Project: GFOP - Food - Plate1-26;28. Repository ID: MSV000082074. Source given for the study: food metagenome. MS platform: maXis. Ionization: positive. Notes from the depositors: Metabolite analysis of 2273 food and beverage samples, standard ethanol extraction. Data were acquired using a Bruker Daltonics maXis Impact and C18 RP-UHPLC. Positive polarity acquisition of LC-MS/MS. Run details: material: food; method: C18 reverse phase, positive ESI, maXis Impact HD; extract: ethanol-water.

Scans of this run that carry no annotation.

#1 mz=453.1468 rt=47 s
Product m/z = 417.134 369.109 291.087 256.082 251.137 238.068 234.111 208.060 207.066 165.055 163.039 161.060 147.042 145.032 140.039 139.038 130.051 129.054 127.037 123.044 120.081 97.028
Height = 10 24 31 8 23 9 6 34 12 19 24 6 20 30 10 100 14 22 7 31 8 7

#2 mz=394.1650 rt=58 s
Product m/z = 394.160 319.135 309.184 248.095 230.139 212.133 205.096 188.071 162.022 146.057 145.069 144.010 142.030 136.077 130.050 129.103 129.067 127.057 120.083 117.036 117.023 116.016
Height = 8 19 10 43 8 8 22 98 100 24 40 30 10 12 9 9 7 8 8 11 8 29

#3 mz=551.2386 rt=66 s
Product m/z = 425.068 322.043 292.106 291.100 274.074 265.032 262.148 261.145 244.118 228.069 211.021 198.113 163.061 162.058 153.054 146.034 145.032 133.104 132.102 130.050 86.097 84.045
Height = 5 3 8 64 6 3 12 100 20 4 5 9 4 42 9 4 66 4 42 22 7 4

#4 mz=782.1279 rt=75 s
Product m/z = 623.032 622.030 162.110 161.107 145.084 144.080
Height = 3 22 3 25 13 100

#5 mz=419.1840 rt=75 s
Product m/z = 339.155 255.191 254.187 244.117 238.071 212.055 208.060 207.067 200.128 198.114 176.038 175.040 158.026 145.084 145.033 144.081 142.051 136.073 132.104 131.083 112.089 97.030
Height = 25 7 16 22 7 7 20 33 10 15 12 16 18 16 16 100 11 11 7 7 10 7

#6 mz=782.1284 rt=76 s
Product m/z = 623.034 622.029 162.111 161.107 145.084 144.081
Height = 3 22 4 27 11 100

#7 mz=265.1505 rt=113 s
Product m/z = 222.114 178.058 177.055 149.059 147.079 146.031 145.028 134.036 123.043 117.033 112.112
Height = 5 10 100 19 3 6 79 3 20 22 3

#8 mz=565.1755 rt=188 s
Product m/z = 433.133 329.150 271.086 240.130 226.153 187.112 187.064 175.115 147.045 145.051 136.076 130.103 129.103 128.039 127.039 120.080 110.072 109.028 97.028 86.096 84.082 84.045
Height = 4 4 4 5 4 4 5 4 4 12 13 4 21 7 100 5 9 4 4 5 10 4

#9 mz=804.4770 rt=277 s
Product m/z = 464.265 463.259 445.256 301.212 283.202 259.075 256.211 255.207 221.136 205.192 189.161 177.110 175.095 173.129 161.131 159.115 145.046 133.084 127.037 121.100 119.086 89.059
Height = 10 23 24 29 44 12 11 31 14 20 28 51 12 12 14 11 22 100 11 23 11 44

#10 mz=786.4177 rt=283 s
Product m/z = 786.417 784.439 470.207 469.204 468.202 467.192 466.188 451.190 450.192 446.281 442.325 306.153 246.131 189.163 177.110 145.047 144.099 133.089 124.111 121.100 95.085 84.080
Height = 100 7 7 21 93 5 12 4 18 4 4 16 4 8 3 3 17 4 6 4 3 10

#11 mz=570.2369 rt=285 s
Product m/z = 489.248 483.096 405.064 394.075 393.068 373.040 321.048 280.036 279.035 264.062 261.027 237.026 200.043 184.070 159.116 149.128 147.115 145.044 135.115 127.038 105.069 93.069
Height = 9 17 7 7 25 6 14 8 100 6 25 15 8 12 6 6 12 6 8 8 8 6

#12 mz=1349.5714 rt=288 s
Product m/z = 411.109 395.114 393.098 377.104 359.093 341.082 325.109 309.114 273.092 271.239 255.083 250.061 249.057 237.073 231.047 213.036 163.059 147.063 145.047 129.052 127.037 105.017
Height = 40 42 16 18 27 14 12 38 17 26 13 10 100 9 38 15 11 32 40 16 22 19

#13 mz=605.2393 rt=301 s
Product m/z = 489.246 467.064 407.044 389.036 363.055 347.024 335.062 321.047 297.049 281.036 280.040 279.036 271.243 261.024 237.026 219.017 189.161 161.132 147.115 129.053 109.100 85.028
Height = 9 10 10 19 4 8 15 24 5 5 12 100 6 22 19 13 4 6 5 9 5 11

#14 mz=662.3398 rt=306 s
Product m/z = 622.023 325.111 319.226 301.214 283.203 255.207 205.189 201.157 189.163 163.058 161.130 149.132 147.115 145.048 135.115 127.037 121.099 109.100 109.027 107.085 95.083 85.029
Height = 16 20 10 40 7 8 8 8 23 49 18 10 10 100 9 28 17 9 8 8 8 13

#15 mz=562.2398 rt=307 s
Product m/z = 489.246 468.108 467.104 405.065 393.068 335.064 321.048 280.040 279.035 261.028 237.028 219.013 161.130 147.113 145.046 135.115 129.055 127.038 121.098 119.085 107.086 85.029
Height = 13 14 51 39 21 10 10 9 100 23 26 10 9 11 12 18 21 9 14 13 13 10

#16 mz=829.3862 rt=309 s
Product m/z = 829.382 827.356 811.369 724.346 723.343 521.270 474.193 429.179 357.196 356.193 339.189 338.184 313.206 312.205 310.190 293.124 251.154 250.152 146.060 129.101 120.080 86.097
Height = 60 5 4 4 10 5 6 3 5 16 4 13 3 7 8 6 18 100 9 3 8 4

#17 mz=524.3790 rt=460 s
Product m/z = 524.378 506.369 341.312 258.114 185.078 184.076 125.001 104.109 86.099
Height = 20 4 6 3 3 100 6 20 5

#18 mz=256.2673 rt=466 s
Product m/z = 256.267 186.192 173.175 172.172 102.092 88.076
Height = 100 3 5 53 5 3

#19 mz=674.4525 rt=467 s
Product m/z = 613.345 428.276 427.280 410.267 409.263 393.214 375.257 321.244 308.273 307.270 287.109 185.080 184.077 177.118 133.087 125.002 89.062 87.045
Height = 4 3 4 5 32 4 5 4 5 23 8 8 100 5 9 3 5 4

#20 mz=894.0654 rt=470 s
Product m/z = 481.273 463.262 419.239 371.236 351.293 349.189 331.180 327.207 309.284 308.270 307.268 283.181 263.239 221.140 177.116 175.097 137.066 134.090 133.089 131.073 109.103 89.062
Height = 6 7 8 7 5 9 9 6 32 24 100 7 6 7 29 6 6 7 50 5 6 24

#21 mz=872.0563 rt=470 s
Product m/z = 786.486 611.426 569.318 481.273 437.243 419.228 375.207 349.188 327.210 310.284 309.285 308.275 307.269 287.152 283.180 263.244 177.115 175.101 137.135 133.088 131.073 89.060
Height = 4 4 4 7 15 4 6 6 6 7 46 19 100 7 8 6 21 5 6 49 7 14

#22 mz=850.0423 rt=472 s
Product m/z = 661.627 525.298 481.270 463.265 437.245 375.212 371.229 351.292 310.288 309.284 308.270 307.269 287.155 263.242 184.081 177.115 134.090 133.088 121.104 113.061 109.101 89.062
Height = 5 6 6 6 6 11 4 5 13 30 29 100 12 10 5 27 6 52 6 5 5 15

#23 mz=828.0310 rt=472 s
Product m/z = 569.324 525.296 507.290 481.273 393.220 375.210 351.295 310.285 309.284 308.272 307.270 245.232 243.126 221.143 199.100 184.077 177.116 137.062 134.092 133.088 109.103 89.062
Height = 7 7 7 12 8 6 8 18 60 22 100 7 6 9 7 11 22 6 6 41 8 22

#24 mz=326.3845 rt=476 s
Product m/z = 326.384 187.228 186.225 184.211
Height = 100 2 19 3

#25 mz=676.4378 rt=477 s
Product m/z = 657.375 650.398 613.350 570.323 569.326 526.300 525.293 481.272 437.234 393.220 311.294 310.290 309.283 308.272 307.273 283.267 243.128 184.076 177.116 175.099 133.088 89.060
Height = 8 6 9 6 12 6 17 8 6 7 5 20 100 6 11 24 6 33 20 8 34 21

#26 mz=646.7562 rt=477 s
Product m/z = 613.357 570.332 569.323 526.296 525.297 481.272 437.242 393.218 310.288 309.285 307.271 283.268 221.139 199.099 184.078 177.118 175.101 155.070 144.080 133.088 129.054 89.060
Height = 13 6 21 5 20 19 9 11 34 100 7 16 6 6 5 14 5 7 6 24 5 21

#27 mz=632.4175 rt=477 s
Product m/z = 613.355 570.335 569.325 525.300 482.270 481.271 459.297 437.330 437.246 393.223 310.287 309.286 284.274 283.267 265.256 239.155 177.116 137.060 133.088 111.047 109.102 89.061
Height = 13 6 15 18 6 16 5 5 14 7 25 100 5 19 5 5 13 5 28 5 4 21

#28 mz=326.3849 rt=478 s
Product m/z = 326.385 187.229 186.224 184.210
Height = 100 2 18 3

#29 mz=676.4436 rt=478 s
Product m/z = 657.376 613.354 569.412 569.324 525.302 481.270 437.239 393.215 349.190 311.292 310.286 309.285 307.267 305.165 283.270 283.180 221.146 184.077 177.114 133.088 121.102 89.062
Height = 5 8 4 12 9 13 6 7 6 4 33 100 4 4 13 5 5 17 13 32 5 23

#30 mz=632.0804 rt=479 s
Product m/z = 613.351 570.323 569.321 526.301 525.297 482.275 481.268 437.245 393.216 310.286 309.283 307.273 305.162 284.274 283.269 265.258 221.144 177.116 135.120 133.088 89.061 87.047
Height = 8 5 14 5 20 4 10 5 8 26 100 8 4 8 20 4 4 14 6 28 18 5

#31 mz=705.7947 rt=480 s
Product m/z = 613.354 569.328 526.299 525.293 481.272 437.244 371.228 349.192 310.287 309.284 305.164 283.268 265.257 221.142 184.078 177.114 133.088 89.061
Height = 6 8 3 9 6 5 3 4 21 100 3 10 3 5 12 8 26 16

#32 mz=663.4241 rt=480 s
Product m/z = 657.388 622.044 613.353 570.335 569.416 569.326 526.300 525.296 481.270 437.238 393.217 349.188 311.292 310.289 309.285 283.268 265.258 177.117 155.073 134.093 133.089 89.062
Height = 5 8 10 5 4 14 4 13 12 8 4 4 5 21 100 12 6 16 4 5 18 14

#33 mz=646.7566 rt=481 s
Product m/z = 613.350 569.327 525.297 481.272 437.241 393.215 310.288 309.285 283.267 265.255 261.135 247.247 184.077 177.116 144.080 137.063 135.119 133.088 121.102 89.061
Height = 5 10 11 8 6 5 24 100 7 6 3 3 37 13 3 4 4 33 3 11

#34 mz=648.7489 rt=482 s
Product m/z = 613.355 569.325 526.302 525.297 481.270 437.244 393.217 349.191 331.182 310.289 309.285 305.164 284.269 283.267 265.256 261.135 185.078 184.077 177.114 137.062 133.088 89.062
Height = 8 11 6 16 11 7 6 6 3 25 100 4 4 12 4 4 4 93 9 4 23 17

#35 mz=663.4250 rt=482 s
Product m/z = 657.379 622.038 613.352 569.412 569.323 526.300 525.294 482.278 481.271 437.243 393.219 349.187 310.288 309.284 305.159 283.266 265.260 177.117 133.089 89.062
Height = 5 5 8 4 9 4 13 4 10 8 4 4 27 100 4 8 4 10 19 13

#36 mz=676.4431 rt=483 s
Product m/z = 613.355 569.325 525.297 481.273 437.245 393.216 310.288 309.285 265.256 184.077 177.115 133.088 131.074 121.103 89.062
Height = 6 7 5 6 4 5 24 100 5 12 9 21 3 3 16

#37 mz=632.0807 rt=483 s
Product m/z = 613.348 569.324 526.302 525.301 481.276 437.245 393.216 349.189 311.293 310.288 309.285 305.159 283.270 265.256 177.116 155.075 135.119 133.089 89.062 87.045
Height = 4 8 3 9 5 6 4 4 4 26 100 4 5 4 7 4 4 24 13 4

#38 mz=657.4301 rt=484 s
Product m/z = 613.350 569.326 525.297 481.275 311.293 310.288 309.285 265.258 247.247 177.115 175.100 135.120 133.089 113.063 89.061 87.046
Height = 4 3 7 5 4 25 100 6 3 12 3 5 34 4 14 4

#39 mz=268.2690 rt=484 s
Product m/z = 268.268 227.258 226.257 212.206 198.188 184.207 170.193 170.159 156.177 142.162 128.147 111.119 97.104 83.088 69.071 60.048
Height = 14 12 100 5 4 6 10 4 9 8 5 4 6 10 3 3

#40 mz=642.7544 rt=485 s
Product m/z = 569.325 525.298 481.272 310.289 309.285 265.256 177.115 135.119 133.088 89.062 87.045
Height = 4 5 3 20 100 4 9 5 26 13 3

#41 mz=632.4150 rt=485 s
Product m/z = 613.351 569.325 525.296 481.269 437.246 393.220 349.192 311.293 310.289 309.285 305.164 265.259 247.243 177.117 155.073 135.119 133.089 121.102 95.087 89.062 87.046
Height = 4 10 12 8 6 3 5 7 24 100 4 6 3 7 4 6 26 3 4 13 5

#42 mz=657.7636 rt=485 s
Product m/z = 613.353 569.325 525.299 481.269 437.248 310.289 309.285 265.259 177.116 135.121 133.088 89.061
Height = 4 4 5 3 4 23 100 6 11 4 23 10

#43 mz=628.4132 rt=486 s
Product m/z = 569.326 525.304 481.276 437.252 310.287 309.285 265.258 247.247 177.118 155.073 137.064 135.119 133.089 131.071 121.104 89.061 87.046
Height = 3 5 4 3 22 100 6 3 7 4 3 4 26 3 3 12 3

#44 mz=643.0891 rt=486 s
Product m/z = 569.324 525.302 481.274 437.249 311.291 310.289 309.286 265.258 247.249 177.117 135.119 133.088 89.062
Height = 4 4 4 3 4 25 100 6 3 10 3 25 12

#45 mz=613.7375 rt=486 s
Product m/z = 569.326 525.297 481.273 393.219 349.191 310.289 309.285 265.258 177.114 155.073 135.120 133.088 89.061 87.046
Height = 4 5 4 3 3 19 100 6 10 3 5 25 16 4

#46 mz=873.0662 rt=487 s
Product m/z = 525.300 481.273 375.210 311.293 310.289 309.285 265.258 177.116 133.088 89.062
Height = 4 3 3 3 23 100 3 11 24 9

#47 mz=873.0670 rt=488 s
Product m/z = 525.300 481.273 311.292 310.289 309.285 177.116 133.089 89.062
Height = 3 3 3 23 100 10 21 8

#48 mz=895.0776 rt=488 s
Product m/z = 525.300 310.289 309.285 177.116 133.089 89.062
Height = 3 22 100 10 23 8

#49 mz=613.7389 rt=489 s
Product m/z = 525.298 481.273 437.247 311.294 310.289 309.286 265.257 177.116 135.119 133.089 121.104 89.062 87.046
Height = 4 5 4 3 22 100 6 7 3 28 5 12 4

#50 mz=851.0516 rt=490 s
Product m/z = 310.289 309.286 177.116 133.089 89.062
Height = 21 100 9 17 7

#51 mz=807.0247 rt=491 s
Product m/z = 331.181 311.292 310.289 309.286 265.259 177.116 133.089 89.062
Height = 4 3 23 100 3 8 18 7

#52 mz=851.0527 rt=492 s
Product m/z = 311.291 310.288 309.286 177.116 133.088 89.062
Height = 3 23 100 8 19 7

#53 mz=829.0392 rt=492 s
Product m/z = 310.288 309.286 265.257 177.116 133.089 89.061
Height = 23 100 3 9 18 6

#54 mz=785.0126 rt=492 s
Product m/z = 310.290 309.286 265.258 184.077 177.116 133.088 89.062
Height = 21 100 3 8 6 15 8

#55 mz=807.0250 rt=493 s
Product m/z = 310.289 309.286 265.257 177.116 133.089 89.062
Height = 23 100 3 8 15 7

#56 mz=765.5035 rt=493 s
Product m/z = 762.971 762.467 481.275 437.247 311.292 310.290 309.286 265.260 177.116 133.089 89.061
Height = 5 4 3 4 3 23 100 4 5 13 5

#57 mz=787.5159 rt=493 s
Product m/z = 784.987 784.482 481.273 437.247 311.292 310.289 309.286 265.259 184.078 177.116 133.089 89.062
Height = 4 3 3 3 4 25 100 4 12 7 13 4

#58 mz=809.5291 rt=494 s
Product m/z = 807.000 481.272 437.245 393.219 311.293 310.289 309.286 177.116 133.088 89.061
Height = 3 4 3 3 4 23 100 6 11 5

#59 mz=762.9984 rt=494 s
Product m/z = 310.289 309.286 265.259 184.077 177.117 133.089 89.062
Height = 23 100 3 6 6 15 7

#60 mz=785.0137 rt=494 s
Product m/z = 310.289 309.286 265.259 184.077 177.116 133.089 89.062
Height = 22 100 4 10 7 15 6

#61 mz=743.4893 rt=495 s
Product m/z = 740.956 740.454 481.271 311.292 310.290 309.285 265.258 177.115 133.089 89.062
Height = 3 4 3 4 25 100 4 6 12 6

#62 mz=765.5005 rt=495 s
Product m/z = 763.470 762.976 762.469 437.245 311.292 310.289 309.286 265.257 177.115 133.089 89.062
Height = 3 3 5 3 3 26 100 4 4 12 4

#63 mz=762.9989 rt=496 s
Product m/z = 759.500 310.289 309.286 265.259 184.077 177.116 133.088 89.062
Height = 4 23 100 3 8 5 14 6
